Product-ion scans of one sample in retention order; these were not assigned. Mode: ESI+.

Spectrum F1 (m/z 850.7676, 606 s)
548.4780 2
549.4788 6
550.4824 11
551.4886 14
552.4985 12
553.4998 7
574.4917 2
575.4924 5
576.5015 9
577.5087 11
578.5141 6
579.5149 5
602.5266 2
603.5255 4
604.5319 7
605.5326 7
833.7394 4
850.7681 100

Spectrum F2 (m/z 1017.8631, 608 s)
88.1134 8
100.1159 2
116.1434 2
159.1109 2
161.0933 2
163.1239 1
549.4745 3
604.5195 1
628.5447 3
877.7025 8
877.7313 7
878.7020 4
918.8594 2
957.6808 9
957.7194 14
1000.6821 5
1000.7125 4
1017.8577 100

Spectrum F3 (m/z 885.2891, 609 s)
264.2679 16
563.5016 44
564.5074 13
575.5014 14
580.8306 28
581.8192 9
581.8409 11
585.4891 8
586.5956 13
587.5131 7
601.5228 7
612.8779 13
613.8924 9
866.8339 58
867.7330 14
867.8258 7
877.7250 32
885.2882 100

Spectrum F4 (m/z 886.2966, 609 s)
264.2671 6
563.5023 6
563.5271 2
564.5089 16
565.5175 4
580.8281 4
581.8341 49
582.8363 3
587.5909 6
588.4961 2
590.5272 3
599.5106 3
613.8907 28
614.8827 3
626.5168 4
867.8452 37
868.7261 4
886.2966 100

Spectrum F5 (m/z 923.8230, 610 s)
287.2374 8
339.2896 11
575.5035 43
576.5068 67
578.5225 9
600.5064 9
601.5191 53
602.5226 100
603.5345 23
604.5383 43
623.5023 23
624.5074 49
625.5203 19
626.5227 41
649.5181 11
650.5217 22
888.7523 7
906.7624 74

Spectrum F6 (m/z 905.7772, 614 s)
83.0871 8
100.1133 100
101.1161 14
577.5178 12
601.5149 4
622.4897 5
623.4929 7
624.5004 3
625.5100 4
649.5099 4
902.8493 4
902.9384 7

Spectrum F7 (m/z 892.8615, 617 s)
88.0767 13
88.1133 100
550.4948 5
575.3792 5
575.4968 3
577.5150 34
579.5319 10
605.5529 12
622.4888 3
827.6639 14
832.7421 4
857.7113 7
889.9995 3

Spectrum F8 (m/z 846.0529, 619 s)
184.0702 25
243.0783 7
265.2839 14
299.1477 7
547.4669 16
548.5688 21
551.5026 10
575.4999 27
587.6055 41
588.6186 41
589.5915 20
603.5287 41
758.5731 100
828.8084 60

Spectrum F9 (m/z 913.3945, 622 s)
607.8520 8
608.8596 84
609.8664 100
610.8723 81
611.8781 59
612.8843 35
613.8906 15

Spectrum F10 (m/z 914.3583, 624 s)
592.5377 6
608.8585 8
609.8658 91
610.8732 100
611.8782 74
612.8854 43
613.8918 19
895.8674 15

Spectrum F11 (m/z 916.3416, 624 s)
610.8736 4
611.8792 44
612.8864 40
613.8907 17
614.8940 2
916.3409 100

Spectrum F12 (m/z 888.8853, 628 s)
263.2372 6
265.2527 3
339.2906 3
575.5032 20
577.5187 6
587.5037 7
589.5173 100
591.5327 88
601.5174 93
603.5335 42
606.6171 3
615.5346 26
617.5522 3
853.7647 5
871.7753 27
885.9570 4

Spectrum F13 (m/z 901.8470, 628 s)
289.2525 7
313.2730 5
339.2886 7
577.5188 59
578.5218 100
599.5032 5
600.5069 11
601.5193 26
602.5226 53
603.5336 14
604.5372 27
605.5479 5
606.5522 11
627.5344 17
628.5373 38
866.7657 6
883.8661 6
884.7775 30

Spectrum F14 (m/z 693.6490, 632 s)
161.1318 4
162.1349 4
245.2210 3
259.2395 3
369.3537 32
370.3559 89
371.3596 100
372.3619 38
676.6052 4

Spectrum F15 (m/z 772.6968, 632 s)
83.0876 3
100.1134 40
184.0738 13
343.1927 8
344.1891 3
369.3530 4
755.5107 5
772.6990 100

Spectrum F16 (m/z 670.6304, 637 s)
369.3525 12
370.3546 60
371.3578 100
372.3623 70
373.3644 27
670.6317 72

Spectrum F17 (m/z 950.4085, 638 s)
612.8792 2
613.8920 27
614.8861 2
644.9295 2
644.9536 4
645.9449 52
646.9623 3
933.7830 2
933.8124 2
950.4067 100

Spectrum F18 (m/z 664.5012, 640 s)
367.3372 7
369.3515 100
552.3075 5
552.3330 4
552.3438 5
608.3676 4
629.5228 11
647.4427 3

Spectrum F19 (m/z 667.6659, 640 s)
161.1322 3
369.3514 75
370.3552 100

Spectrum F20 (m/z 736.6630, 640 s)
88.0774 24
88.1137 15
116.1441 2
178.9956 1
179.0036 2
334.1543 2
369.3407 1
369.3607 2
431.2846 4
683.5631 3
685.5436 1
701.5540 1
701.5828 8
719.5906 2
736.6648 100

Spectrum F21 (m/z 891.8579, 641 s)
577.5184 21
578.5216 38
589.5199 8
590.5224 16
591.5346 51
592.5388 100
593.5502 6
594.5529 13
603.5345 22
604.5386 49
605.5505 4
606.5542 6
617.5499 18
618.5540 43
874.7925 5

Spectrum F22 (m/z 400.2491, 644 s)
74.0972 9
88.0788 12
88.1134 100
101.0932 5
201.1666 4
271.1558 22
383.3661 21
383.3849 10
400.2497 80

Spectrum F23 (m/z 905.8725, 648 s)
576.5060 4
577.5200 3
578.5197 6
603.5350 41
604.5378 76
605.5500 54
606.5533 100
607.5665 8
608.5691 15
631.5644 5
632.5704 11
888.8099 5

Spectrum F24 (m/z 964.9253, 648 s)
116.1074 4
116.1433 100
619.6104 4
947.8109 4
947.8423 10

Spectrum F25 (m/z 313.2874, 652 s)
91.0552 70
116.1449 9
121.1032 4
149.0231 100
149.1313 5
187.1477 4
203.1797 6
205.0869 27
217.2002 4
229.1934 4
231.2096 4
239.0760 4
243.2072 4
257.2253 6
269.0343 9
295.2245 4
296.2415 4
313.2899 85

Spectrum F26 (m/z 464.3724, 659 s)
74.0995 83
88.1138 7
163.0860 3
343.0214 6
447.1092 12
447.1285 11
464.3712 100

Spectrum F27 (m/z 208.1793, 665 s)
66.0381 4
83.0630 6
88.1135 8
107.0603 9
115.0788 2
122.9772 2
123.0962 5
124.0874 36
125.0693 4
148.9433 3
166.0615 2
166.0997 4
166.1365 47
166.9633 7
173.0728 5
190.1237 3
191.1605 3
208.1807 100

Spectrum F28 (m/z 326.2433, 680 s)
88.1133 100
89.1152 5
100.1134 5
102.1290 5
158.1102 5
181.0128 6
223.1470 7
225.0860 5
225.1240 7
239.1426 16
265.9926 14
284.1578 10
308.1980 7
309.1231 5
309.1681 8
309.1899 5
309.2283 24
326.2459 85

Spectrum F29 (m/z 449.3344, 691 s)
59.0632 42
88.1122 3
100.1113 2
102.1298 2
265.1546 2
267.1440 2
306.1584 2
320.2012 2
348.2329 3
350.3490 3
362.2255 3
366.1818 5
366.2399 2
367.2866 2
389.0060 2
404.9847 2
407.1946 2
449.3407 100

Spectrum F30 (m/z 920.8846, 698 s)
577.5208 14
605.5455 3
619.6037 6
621.6185 61
647.6337 82
649.6420 3
675.6749 3
903.8725 14
920.8831 100

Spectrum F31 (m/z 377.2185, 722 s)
98.9748 3
256.9646 100
294.2132 4
298.8966 5
316.9048 10
317.0234 7

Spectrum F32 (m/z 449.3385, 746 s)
59.0633 46
88.1136 1
350.3427 4
366.2099 4
407.2348 2
449.3406 100

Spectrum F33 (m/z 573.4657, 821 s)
59.0630 19
355.2870 2
408.9569 1
412.3533 1
413.2756 2
437.2188 1
449.8133 1
453.1861 3
490.1841 2
490.2414 4
513.1777 6
513.2734 1
522.3043 4
538.3297 5
555.1987 3
556.2377 1
556.3699 1
573.4658 100

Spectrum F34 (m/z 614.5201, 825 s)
83.0870 1
100.1129 21
252.9833 1
266.9995 1
281.0152 7
295.0314 3
297.0090 1
309.0491 1
415.2509 1
549.3331 2
563.3414 7
579.3779 9
579.5172 1
579.5526 1
596.4083 1
597.3919 4
597.4515 2
614.5178 100

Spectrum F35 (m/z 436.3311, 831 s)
71.0878 5
88.1136 17
102.1284 4
149.0229 92
167.0319 11
261.1537 4
263.0518 4
271.9756 12
279.1579 12
309.2330 4
335.1708 5
348.0370 4
349.1877 5
349.2207 5
353.2039 16
391.2839 100
419.2354 3
419.3143 23

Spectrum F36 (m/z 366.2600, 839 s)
88.1131 56
201.0469 10
223.1067 3
279.0938 100
331.2568 3
366.2600 29

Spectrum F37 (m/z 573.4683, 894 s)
59.0631 21
415.2728 1
437.2189 1
453.1836 2
455.2170 3
513.1864 3
556.3525 1
573.4661 100

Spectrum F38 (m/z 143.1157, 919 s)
59.0633 100
84.0821 50
101.1081 92
102.0920 12
143.1180 45

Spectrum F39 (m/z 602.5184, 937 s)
88.0769 7
88.1131 48
284.9732 2
519.3262 2
525.2150 3
542.1823 2
585.3840 2
585.4302 2
602.5140 100

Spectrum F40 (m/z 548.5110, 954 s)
107.0496 18
149.0596 39
163.1114 6
167.0702 22
205.1211 3
419.3518 85
475.4140 100
489.2497 4
531.4786 16
548.5036 94

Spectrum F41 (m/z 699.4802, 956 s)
429.2428 3
579.5351 79
592.3837 3
601.5169 100

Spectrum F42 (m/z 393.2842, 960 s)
71.0878 5
100.1136 4
149.0231 100
150.0262 96
151.0280 60
167.0331 12
168.0380 13
169.0376 8
271.9417 5
272.9428 7
280.1613 7
281.1650 12
297.9150 9
310.1716 4
315.9231 7
332.9513 10
333.0235 12
351.2019 4

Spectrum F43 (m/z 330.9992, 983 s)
88.1135 10
91.0546 33
92.0579 17
98.9852 100
104.9910 12
149.0244 44
150.0259 29
174.9919 19
176.9887 46
205.0864 19
206.0876 20
248.9644 15
252.9969 46
254.9940 17
262.9837 31
286.9878 13
314.1455 63
331.0023 100

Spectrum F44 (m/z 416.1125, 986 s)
88.0770 5
88.1130 100
330.9733 3
399.3219 6
416.1102 52

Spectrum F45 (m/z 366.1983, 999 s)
88.1130 51
201.0472 11
223.1073 4
279.0944 100
282.1848 4
366.2010 32

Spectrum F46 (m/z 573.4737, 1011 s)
59.0632 22
261.1073 1
413.2711 2
453.1823 2
453.2399 1
513.1679 3
513.1999 1
513.2348 2
573.4651 100

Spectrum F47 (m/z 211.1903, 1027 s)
88.1131 100
127.0492 3
127.0607 7
127.9559 8
149.0599 5
151.0881 5
169.0646 4
169.1000 13
169.9660 7
211.1942 23

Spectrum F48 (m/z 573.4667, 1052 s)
59.0629 22
261.1079 1
453.1748 1
490.2666 3
513.1785 3
513.1964 1
529.1932 1
573.4648 100

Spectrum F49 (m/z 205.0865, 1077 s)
78.9861 17
78.9901 6
84.9949 50
85.0772 23
85.9641 13
88.1184 14
102.9948 11
103.0071 47
118.0857 100
128.9570 16
145.0049 9
145.0478 28
145.0623 9
160.9509 23
164.0500 32
164.9165 49
170.9690 24
186.9960 20

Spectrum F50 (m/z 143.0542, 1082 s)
59.0634 100
83.0002 6
84.0825 45
101.1081 80
102.0905 11

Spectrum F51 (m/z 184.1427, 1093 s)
55.0567 5
59.0631 13
82.9996 90
84.0821 36
100.1161 6
101.0098 52
101.1086 100
101.9518 6
111.0023 5
124.0234 67
125.0435 5
125.0736 6
125.1085 6
127.0854 5
142.0584 10
142.0986 6
143.0557 51
184.1457 65

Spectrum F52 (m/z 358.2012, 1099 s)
98.9763 5
229.0411 3
256.9644 100
297.9891 5
341.0933 87
358.2016 16

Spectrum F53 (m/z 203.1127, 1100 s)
82.9992 100
101.0091 63
101.9479 6
102.9582 3
102.9695 6
111.0065 3
125.0237 4
143.0189 21
143.0550 85
161.9653 6
173.1121 5
203.1119 37

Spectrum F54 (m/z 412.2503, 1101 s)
83.0872 8
88.1143 5
100.1130 90
325.2916 4
412.2494 100

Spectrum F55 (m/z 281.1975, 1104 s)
84.0822 7
98.9763 19
100.9753 17
127.0865 8
137.0823 13
159.0329 8
160.9985 14
161.0334 15
161.0811 7
179.0935 11
194.9238 7
197.1051 9
198.1246 6
221.0552 7
221.1391 28
236.9361 11
239.1519 20
281.1991 100

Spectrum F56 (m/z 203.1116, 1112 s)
82.9991 100
84.0021 3
101.0090 71
101.9504 6
102.0920 3
111.0060 3
143.0188 16
143.0548 94
161.9691 6
162.0053 4
173.1046 3
186.1147 4
203.1135 38

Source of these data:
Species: Homo sapiens
Treatment: rest
Method: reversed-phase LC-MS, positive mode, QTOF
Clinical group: scleroderma, low risk of PAH
Material: plasma
Data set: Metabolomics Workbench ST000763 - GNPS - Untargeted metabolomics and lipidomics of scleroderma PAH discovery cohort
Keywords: Metabolomics Workbench, ST000763, MS analysis
